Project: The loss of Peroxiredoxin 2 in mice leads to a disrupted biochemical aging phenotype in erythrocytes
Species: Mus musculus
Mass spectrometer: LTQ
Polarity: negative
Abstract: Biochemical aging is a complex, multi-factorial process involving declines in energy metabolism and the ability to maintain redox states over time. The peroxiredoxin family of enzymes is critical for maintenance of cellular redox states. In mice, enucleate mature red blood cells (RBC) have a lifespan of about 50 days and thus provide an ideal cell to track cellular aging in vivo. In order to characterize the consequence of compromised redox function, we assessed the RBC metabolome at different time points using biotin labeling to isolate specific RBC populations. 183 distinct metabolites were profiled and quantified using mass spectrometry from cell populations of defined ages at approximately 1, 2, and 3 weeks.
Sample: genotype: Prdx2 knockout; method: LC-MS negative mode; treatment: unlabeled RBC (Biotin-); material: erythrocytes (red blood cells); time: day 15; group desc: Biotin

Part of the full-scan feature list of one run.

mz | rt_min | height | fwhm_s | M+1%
374.5 | 4.05 | 1.9e3 | 2 | -
246.9 | 4.05 | 1.8e3 | 9 | -
827.5 | 4.05 | 1.7e3 | 4 | -
395.6 | 4.05 | 1.7e3 | 4 | -
346.8 | 4.05 | 1.6e3 | 3 | -
701.0 | 4.05 | 1.4e3 | 3 | -
434.7 | 4.05 | 1.4e3 | 3 | -
480.6 | 4.05 | 1.3e3 | 8 | 49
404.1 | 4.05 | 1.1e3 | 3 | -
451.6 | 4.05 | 1.1e3 | 4 | -
452.5 | 4.05 | 1.1e3 | 3 | -
414.5 | 4.05 | 1.1e3 | 2 | -
516.7 | 4.05 | 1.0e3 | 4 | -
316.8 | 4.05 | 6.5e3 | 2 | -
296.3 | 4.05 | 2.9e3 | 3 | -
246.1 | 4.05 | 2.4e3 | 5 | -
583.4 | 4.05 | 1.9e3 | 2 | -
421.4 | 4.05 | 1.8e3 | 3 | -
355.0 | 4.05 | 1.7e3 | 2 | -
520.8 | 4.05 | 1.7e3 | 5 | -
502.5 | 4.05 | 1.5e3 | 3 | -
595.3 | 4.05 | 1.4e3 | 3 | -
402.9 | 4.05 | 1.3e3 | 3 | -
507.0 | 4.05 | 1.3e3 | 7 | -
399.3 | 4.05 | 1.1e3 | 3 | -
498.3 | 4.05 | 1.1e3 | 4 | -
365.7 | 4.05 | 1.1e3 | 2 | -
576.5 | 4.05 | 1.0e3 | 8 | -
835.9 | 4.05 | 9.7e2 | 3 | -
314.9 | 4.06 | 1.1e4 | 2 | -
219.0 | 4.06 | 9.3e3 | 3 | -
253.2 | 4.06 | 7.4e3 | 2 | -
100.2 | 4.06 | 3.4e3 | 7 | -
217.1 | 4.06 | 2.6e3 | 3 | -
233.1 | 4.06 | 2.2e3 | 15 | -
264.2 | 4.06 | 2.1e3 | 2 | -
235.1 | 4.06 | 2.0e3 | 2 | -
258.7 | 4.06 | 2.0e3 | 12 | -
483.4 | 4.06 | 1.9e3 | 4 | -
437.7 | 4.06 | 1.8e3 | 3 | -
303.2 | 4.06 | 1.8e3 | 3 | -
342.7 | 4.06 | 1.7e3 | 3 | -
224.1 | 4.06 | 1.7e3 | 2 | -
412.2 | 4.06 | 1.6e3 | 1 | -
848.4 | 4.06 | 1.6e3 | 3 | -
590.2 | 4.06 | 1.5e3 | 4 | 41
364.5 | 4.06 | 1.5e3 | 6 | -
260.3 | 4.06 | 1.4e3 | 4 | -
725.2 | 4.06 | 1.4e3 | 3 | -
265.0 | 4.06 | 1.4e3 | 1 | -
611.2 | 4.06 | 1.3e3 | 3 | -
554.2 | 4.06 | 1.3e3 | 3 | -
368.7 | 4.06 | 1.3e3 | 4 | -
645.5 | 4.06 | 1.1e3 | 3 | -
448.4 | 4.06 | 1.1e3 | 2 | -
449.3 | 4.06 | 1.1e3 | 2 | -
493.9 | 4.06 | 1.0e3 | 3 | -
694.8 | 4.06 | 1.0e3 | 2 | -
472.4 | 4.06 | 9.7e2 | 4 | -
218.2 | 4.07 | 7.5e3 | 2 | -
203.1 | 4.07 | 5.6e3 | 3 | -
315.9 | 4.07 | 5.2e3 | 2 | -
588.8 | 4.07 | 4.4e3 | 3 | -
178.2 | 4.07 | 3.1e3 | 15 | -
320.6 | 4.07 | 3.0e3 | 2 | -
586.6 | 4.07 | 2.2e3 | 1 | -
388.0 | 4.07 | 2.1e3 | 3 | -
374.9 | 4.07 | 2.0e3 | 4 | -
222.2 | 4.07 | 1.9e3 | 4 | -
525.6 | 4.07 | 1.8e3 | 2 | -
326.0 | 4.07 | 1.7e3 | 3 | -
174.2 | 4.07 | 1.7e3 | 6 | -
658.1 | 4.07 | 1.6e3 | 1 | -
597.1 | 4.07 | 1.5e3 | 3 | -
416.5 | 4.07 | 1.5e3 | 4 | -
234.0 | 4.07 | 1.5e3 | 3 | -
342.2 | 4.07 | 1.5e3 | 8 | -
410.6 | 4.07 | 1.4e3 | 3 | -
505.4 | 4.07 | 1.4e3 | 5 | -
340.3 | 4.07 | 1.4e3 | 7 | -
325.2 | 4.07 | 1.4e3 | 5 | -
663.4 | 4.07 | 1.3e3 | 4 | -
599.4 | 4.07 | 1.2e3 | 3 | -
713.8 | 4.07 | 1.1e3 | 2 | -
371.7 | 4.07 | 1.0e3 | 17 | -
608.3 | 4.07 | 1.0e3 | 2 | -
378.0 | 4.07 | 1.0e3 | 4 | -
242.6 | 4.08 | 2.7e3 | 4 | -
278.1 | 4.08 | 1.8e3 | 2 | -
436.9 | 4.08 | 1.8e3 | 2 | -
686.2 | 4.08 | 1.7e3 | 3 | -
262.2 | 4.08 | 1.6e3 | 2 | -
532.6 | 4.08 | 1.4e3 | 2 | -
669.0 | 4.08 | 1.4e3 | 4 | 61
633.6 | 4.08 | 1.2e3 | 6 | -
546.3 | 4.08 | 9.8e2 | 8 | -
338.5 | 4.08 | 9.7e2 | 6 | -
250.3 | 4.08 | 2.7e3 | 5 | -
274.9 | 4.08 | 1.9e3 | 10 | -
733.0 | 4.08 | 1.6e3 | 3 | -
371.4 | 4.08 | 1.3e3 | 4 | -
359.2 | 4.08 | 1.2e3 | 3 | -
542.2 | 4.08 | 1.2e3 | 6 | -
413.1 | 4.08 | 1.1e3 | 2 | -
646.7 | 4.08 | 1.0e3 | 5 | -
407.5 | 4.09 | 1.7e3 | 2 | -
753.7 | 4.09 | 1.5e3 | 5 | -
399.1 | 4.09 | 1.3e3 | 4 | -
635.6 | 4.09 | 1.2e3 | 4 | -
573.4 | 4.09 | 1.1e3 | 2 | -
216.2 | 4.09 | 1.1e3 | 9 | -
301.7 | 4.10 | 1.2e4 | 4 | 17
648.2 | 4.10 | 3.0e3 | 4 | 46
268.2 | 4.10 | 1.9e3 | 3 | -
350.4 | 4.10 | 1.1e3 | 3 | -
313.2 | 4.10 | 1.0e4 | 2 | -
470.2 | 4.10 | 1.3e3 | 2 | -
586.1 | 4.10 | 1.2e3 | 3 | -
324.6 | 4.10 | 1.2e3 | 14 | -
381.4 | 4.10 | 1.1e3 | 4 | -
321.4 | 4.10 | 9.8e2 | 3 | -
587.7 | 4.11 | 1.1e4 | 2 | -
664.3 | 4.11 | 1.0e4 | 2 | 34
140.2 | 4.11 | 1.5e3 | 3 | -
258.3 | 4.11 | 1.0e3 | 5 | -
461.7 | 4.11 | 9.9e2 | 4 | -
302.4 | 4.12 | 5.1e3 | 2 | -
731.5 | 4.12 | 1.8e3 | 4 | -
589.8 | 4.12 | 1.2e3 | 4 | -
673.2 | 4.12 | 1.1e3 | 3 | -
351.5 | 4.12 | 1.0e3 | 5 | -
626.3 | 4.13 | 5.4e3 | 4 | 18
606.1 | 4.13 | 4.3e3 | 4 | -
228.2 | 4.13 | 3.5e3 | 14 | -
294.3 | 4.13 | 1.0e3 | 5 | -
280.5 | 4.13 | 2.1e3 | 5 | -
731.8 | 4.13 | 1.7e3 | 3 | -
344.0 | 4.13 | 1.3e3 | 3 | -
342.2 | 4.13 | 1.1e3 | 4 | -
281.2 | 4.14 | 7.9e3 | 3 | 28
272.8 | 4.14 | 2.2e3 | 4 | -
342.6 | 4.14 | 1.8e3 | 4 | -
335.5 | 4.14 | 1.1e3 | 4 | -
316.5 | 4.15 | 2.3e3 | 5 | -
481.0 | 4.15 | 1.3e3 | 2 | -
375.6 | 4.15 | 1.2e3 | 3 | -
384.4 | 4.15 | 1.1e3 | 3 | -
474.7 | 4.15 | 1.0e3 | 4 | -
395.8 | 4.16 | 1.6e3 | 14 | -
385.3 | 4.16 | 1.2e3 | 6 | -
355.5 | 4.16 | 1.1e3 | 9 | -
484.2 | 4.16 | 1.1e3 | 3 | -
480.3 | 4.16 | 1.0e3 | 5 | -
162.1 | 4.16 | 4.2e3 | 5 | -
314.4 | 4.16 | 2.9e3 | 5 | -
194.2 | 4.16 | 2.1e3 | 8 | -
266.4 | 4.16 | 1.4e3 | 6 | -
355.2 | 4.16 | 1.3e3 | 2 | -
272.3 | 4.16 | 1.3e3 | 9 | -
345.1 | 4.16 | 1.1e3 | 3 | -
429.3 | 4.16 | 1.1e3 | 3 | -
506.9 | 4.16 | 1.1e3 | 3 | -
313.1 | 4.17 | 7.2e3 | 4 | -
312.1 | 4.17 | 2.1e3 | 2 | -
395.4 | 4.17 | 1.4e3 | 3 | -
461.9 | 4.17 | 1.0e3 | 5 | -
389.0 | 4.17 | 9.9e2 | 8 | -
381.3 | 4.17 | 9.9e2 | 2 | -
144.4 | 4.18 | 6.0e3 | 4 | -
250.3 | 4.18 | 2.9e3 | 6 | -
484.6 | 4.18 | 1.8e3 | 3 | -
252.0 | 4.18 | 1.7e3 | 12 | -
402.0 | 4.18 | 1.3e3 | 6 | -
273.1 | 4.18 | 1.1e3 | 3 | -
455.9 | 4.18 | 1.1e3 | 5 | -
377.8 | 4.18 | 1.0e3 | 3 | -
494.5 | 4.18 | 1.0e3 | 4 | -
435.5 | 4.18 | 9.6e2 | 4 | -
439.1 | 4.18 | 9.5e2 | 8 | -
462.5 | 4.19 | 1.7e3 | 2 | -
348.4 | 4.19 | 1.5e3 | 4 | -
443.4 | 4.19 | 1.4e3 | 2 | -
331.6 | 4.19 | 1.3e3 | 3 | -
426.9 | 4.19 | 1.2e3 | 3 | -
298.3 | 4.19 | 1.2e3 | 11 | -
296.2 | 4.19 | 1.2e3 | 7 | -
413.7 | 4.19 | 1.1e3 | 3 | -
378.3 | 4.19 | 1.1e3 | 5 | -
397.0 | 4.19 | 1.1e3 | 5 | -
454.0 | 4.19 | 1.0e3 | 3 | -
518.5 | 4.19 | 1.0e3 | 3 | -
490.1 | 4.19 | 1.2e3 | 3 | -
432.4 | 4.19 | 1.2e3 | 5 | -
286.4 | 4.19 | 1.1e3 | 5 | -
436.6 | 4.19 | 1.1e3 | 4 | -
234.1 | 4.19 | 1.1e3 | 7 | -
434.3 | 4.20 | 1.6e3 | 13 | -
343.1 | 4.20 | 1.5e3 | 5 | -
528.2 | 4.20 | 1.4e3 | 5 | -
476.6 | 4.20 | 1.1e3 | 7 | -
372.6 | 4.21 | 1.7e3 | 5 | -
493.8 | 4.21 | 1.5e3 | 2 | -
434.9 | 4.21 | 1.5e3 | 4 | -
367.6 | 4.21 | 1.3e3 | 16 | -
415.0 | 4.21 | 1.2e3 | 6 | -
324.2 | 4.21 | 1.1e3 | 3 | -
472.7 | 4.21 | 1.0e3 | 5 | -
387.4 | 4.21 | 1.0e3 | 3 | -
362.6 | 4.21 | 1.0e3 | 5 | -
373.5 | 4.22 | 1.2e3 | 6 | -
504.2 | 4.22 | 1.2e3 | 3 | -
470.6 | 4.22 | 1.0e3 | 5 | -
340.1 | 4.22 | 1.0e3 | 7 | -
564.4 | 4.22 | 1.0e3 | 3 | -
459.7 | 4.22 | 9.6e2 | 5 | -
252.4 | 4.23 | 1.5e3 | 5 | -
315.5 | 4.23 | 1.3e3 | 9 | -
341.4 | 4.23 | 1.2e3 | 6 | -
468.7 | 4.23 | 1.4e3 | 2 | -
365.3 | 4.23 | 1.4e3 | 15 | -
357.5 | 4.23 | 1.2e3 | 6 | -
525.6 | 4.23 | 1.1e3 | 4 | -
516.2 | 4.23 | 1.1e3 | 6 | -
531.4 | 4.23 | 1.1e3 | 5 | -
618.1 | 4.23 | 9.7e2 | 5 | -
502.2 | 4.24 | 4.6e3 | 5 | 37
258.9 | 4.24 | 1.3e3 | 10 | -
436.9 | 4.24 | 1.2e3 | 8 | -
556.9 | 4.24 | 1.1e3 | 4 | -
290.6 | 4.24 | 1.0e3 | 7 | -
353.3 | 4.24 | 1.0e3 | 5 | -
458.8 | 4.24 | 1.0e3 | 5 | -
303.4 | 4.25 | 1.5e3 | 7 | -
498.6 | 4.25 | 1.4e3 | 2 | -
433.5 | 4.25 | 1.2e3 | 6 | -
347.0 | 4.25 | 1.2e3 | 4 | -
606.7 | 4.25 | 1.1e3 | 7 | -
508.7 | 4.25 | 9.6e2 | 14 | -
427.5 | 4.26 | 1.1e3 | 2 | -
750.8 | 4.26 | 9.7e2 | 5 | -
429.0 | 4.26 | 1.3e3 | 6 | -
446.2 | 4.26 | 1.3e3 | 6 | -
339.3 | 4.26 | 1.2e3 | 3 | -
655.3 | 4.26 | 1.0e3 | 6 | -
253.2 | 4.27 | 1.1e4 | 2 | -
514.2 | 4.27 | 1.8e3 | 3 | -
314.7 | 4.27 | 1.6e3 | 5 | -
539.8 | 4.27 | 1.4e3 | 2 | -
400.3 | 4.27 | 1.3e3 | 6 | -
265.1 | 4.27 | 1.3e3 | 5 | -
461.9 | 4.27 | 1.3e3 | 3 | -
572.3 | 4.27 | 1.2e3 | 3 | -
386.8 | 4.27 | 1.0e3 | 3 | -
456.6 | 4.28 | 1.5e3 | 2 | -
416.9 | 4.28 | 1.2e3 | 6 | -
478.5 | 4.28 | 1.2e3 | 6 | -
288.7 | 4.28 | 1.2e3 | 3 | -
355.0 | 4.28 | 1.1e3 | 4 | -
520.7 | 4.28 | 1.0e3 | 5 | -
197.1 | 4.29 | 5.1e3 | 3 | -
120.3 | 4.29 | 4.0e3 | 15 | -
400.9 | 4.29 | 2.6e3 | 9 | -
460.7 | 4.29 | 1.4e3 | 7 | -
363.0 | 4.29 | 1.3e3 | 6 | -
412.6 | 4.29 | 1.1e3 | 5 | -
381.7 | 4.29 | 1.1e3 | 2 | -
424.8 | 4.29 | 1.1e3 | 2 | -
432.9 | 4.29 | 1.1e3 | 7 | -
406.0 | 4.29 | 1.0e3 | 8 | -
565.5 | 4.29 | 9.9e2 | 6 | -
660.6 | 4.29 | 9.8e2 | 5 | -
356.7 | 4.29 | 4.1e3 | 7 | 19
287.1 | 4.29 | 1.3e3 | 4 | -
387.6 | 4.29 | 1.1e3 | 8 | -
348.1 | 4.29 | 1.1e3 | 9 | -
328.8 | 4.30 | 2.1e3 | 8 | -
500.8 | 4.30 | 1.3e3 | 7 | -
623.8 | 4.30 | 1.2e3 | 3 | -
292.1 | 4.30 | 1.2e3 | 3 | -
110.3 | 4.30 | 1.1e3 | 10 | -
302.6 | 4.30 | 1.0e3 | 5 | -
385.4 | 4.30 | 1.0e3 | 4 | -
577.2 | 4.30 | 9.9e2 | 2 | -
394.6 | 4.31 | 1.5e3 | 7 | -
436.5 | 4.31 | 1.1e3 | 5 | -
490.1 | 4.31 | 1.0e3 | 3 | -
127.2 | 4.32 | 4.6e3 | 8 | -
636.1 | 4.32 | 4.5e3 | 2 | -
298.5 | 4.32 | 2.0e3 | 5 | -
392.6 | 4.32 | 1.8e3 | 9 | -
475.9 | 4.32 | 1.0e3 | 8 | -
237.1 | 4.32 | 3.0e3 | 2 | -
286.6 | 4.32 | 2.2e3 | 3 | -
462.2 | 4.32 | 1.7e3 | 4 | -
437.6 | 4.32 | 1.2e3 | 5 | -
356.0 | 4.32 | 1.1e3 | 3 | -
417.4 | 4.33 | 2.1e3 | 4 | -
448.0 | 4.33 | 1.3e3 | 4 | -
236.2 | 4.33 | 1.1e3 | 11 | -
420.6 | 4.33 | 1.1e3 | 6 | -
416.3 | 4.34 | 4.6e3 | 2 | -
387.2 | 4.34 | 1.3e3 | 5 | -
670.4 | 4.34 | 1.3e3 | 3 | -
502.5 | 4.34 | 1.3e3 | 3 | 54
419.4 | 4.34 | 1.3e3 | 4 | -
523.1 | 4.34 | 1.2e3 | 5 | -
641.1 | 4.34 | 1.1e3 | 2 | -
463.4 | 4.34 | 1.1e3 | 2 | -
480.5 | 4.34 | 1.0e3 | 4 | -
258.2 | 4.34 | 1.0e3 | 5 | -
429.7 | 4.35 | 1.3e3 | 5 | -
250.1 | 4.35 | 3.2e3 | 5 | -
411.0 | 4.35 | 1.2e3 | 4 | -
532.2 | 4.35 | 1.0e3 | 4 | -
462.6 | 4.35 | 1.0e3 | 3 | -
271.2 | 4.36 | 3.2e3 | 4 | -
261.2 | 4.36 | 3.0e3 | 5 | -
370.3 | 4.36 | 1.9e3 | 3 | -
441.4 | 4.36 | 1.3e3 | 6 | -
404.2 | 4.36 | 1.1e3 | 6 | -
303.7 | 4.36 | 1.1e3 | 4 | -
611.1 | 4.36 | 1.0e3 | 4 | -
262.2 | 4.36 | 1.0e3 | 7 | -
618.1 | 4.37 | 3.1e3 | 3 | 63
270.3 | 4.37 | 2.6e3 | 4 | -
248.2 | 4.37 | 1.9e3 | 3 | -
247.0 | 4.37 | 1.3e3 | 15 | -
548.3 | 4.37 | 1.0e3 | 3 | -
228.3 | 4.38 | 5.7e3 | 5 | -
555.6 | 4.38 | 2.3e3 | 3 | -
661.8 | 4.38 | 1.4e3 | 2 | -
274.3 | 4.38 | 1.1e3 | 2 | -
534.3 | 4.39 | 9.2e3 | 2 | 37
617.6 | 4.39 | 4.2e3 | 2 | -
533.6 | 4.39 | 2.7e3 | 3 | -
616.7 | 4.39 | 1.2e3 | 4 | -
259.1 | 4.39 | 2.0e3 | 7 | -
399.3 | 4.39 | 1.7e3 | 4 | -
309.2 | 4.39 | 1.5e3 | 7 | -
382.4 | 4.39 | 1.2e3 | 3 | -
442.9 | 4.39 | 9.8e2 | 4 | -
308.8 | 4.40 | 1.6e3 | 8 | -
325.3 | 4.40 | 1.3e3 | 3 | -
640.8 | 4.40 | 1.3e3 | 5 | -
344.2 | 4.40 | 1.2e3 | 10 | -
543.4 | 4.40 | 1.1e3 | 3 | -
659.9 | 4.40 | 9.9e2 | 2 | -
210.2 | 4.41 | 1.7e3 | 5 | -
370.7 | 4.41 | 1.5e3 | 5 | -
296.4 | 4.41 | 1.5e3 | 4 | -
463.0 | 4.41 | 1.2e3 | 2 | -
339.3 | 4.41 | 1.2e3 | 7 | -
446.6 | 4.41 | 1.0e3 | 7 | -
368.8 | 4.41 | 1.0e3 | 2 | -
460.8 | 4.41 | 1.0e3 | 3 | -
308.1 | 4.41 | 1.0e3 | 8 | -
526.6 | 4.41 | 9.8e2 | 3 | -
648.2 | 4.41 | 9.7e2 | 2 | -
334.6 | 4.42 | 6.6e3 | 32 | -
374.7 | 4.42 | 2.8e3 | 3 | -
272.7 | 4.42 | 2.0e3 | 5 | -
439.8 | 4.42 | 1.6e3 | 4 | -
436.5 | 4.42 | 1.4e3 | 5 | -
432.3 | 4.42 | 1.2e3 | 4 | -
384.5 | 4.42 | 1.0e3 | 4 | -
406.0 | 4.42 | 9.7e2 | 6 | -
310.7 | 4.42 | 1.5e3 | 3 | -
385.5 | 4.42 | 1.4e3 | 5 | -
348.5 | 4.42 | 1.1e3 | 3 | -
397.6 | 4.42 | 1.0e3 | 7 | -
500.5 | 4.42 | 1.0e3 | 3 | -
435.1 | 4.42 | 9.6e2 | 2 | -
206.2 | 4.43 | 5.1e3 | 3 | -
440.5 | 4.43 | 4.5e3 | 16 | -
105.9 | 4.43 | 2.6e3 | 5 | -
286.6 | 4.43 | 2.1e3 | 3 | -
304.2 | 4.43 | 1.4e3 | 3 | -
538.4 | 4.43 | 1.1e3 | 6 | -
232.1 | 4.44 | 2.5e3 | 2 | -
303.3 | 4.44 | 1.6e3 | 7 | -
433.8 | 4.44 | 1.3e3 | 4 | -
341.2 | 4.44 | 1.2e3 | 6 | -
266.4 | 4.44 | 1.2e3 | 8 | -
430.5 | 4.44 | 1.0e3 | 3 | -
393.7 | 4.44 | 9.7e2 | 4 | -
331.5 | 4.45 | 2.1e3 | 5 | -
371.6 | 4.45 | 1.3e3 | 3 | -
490.5 | 4.45 | 1.0e3 | 2 | -
442.1 | 4.45 | 9.9e2 | 3 | -
361.8 | 4.45 | 8.9e3 | 2 | 25
347.2 | 4.45 | 6.0e3 | 3 | -
257.2 | 4.45 | 4.2e3 | 3 | -
431.8 | 4.45 | 4.1e3 | 2 | 35
286.1 | 4.45 | 2.0e3 | 2 | -
621.4 | 4.45 | 1.6e3 | 3 | -
643.2 | 4.45 | 1.1e3 | 3 | -
202.3 | 4.46 | 2.5e3 | 6 | -
515.5 | 4.46 | 2.1e3 | 2 | -
314.6 | 4.46 | 2.0e3 | 3 | -
537.7 | 4.46 | 2.0e3 | 2 | -
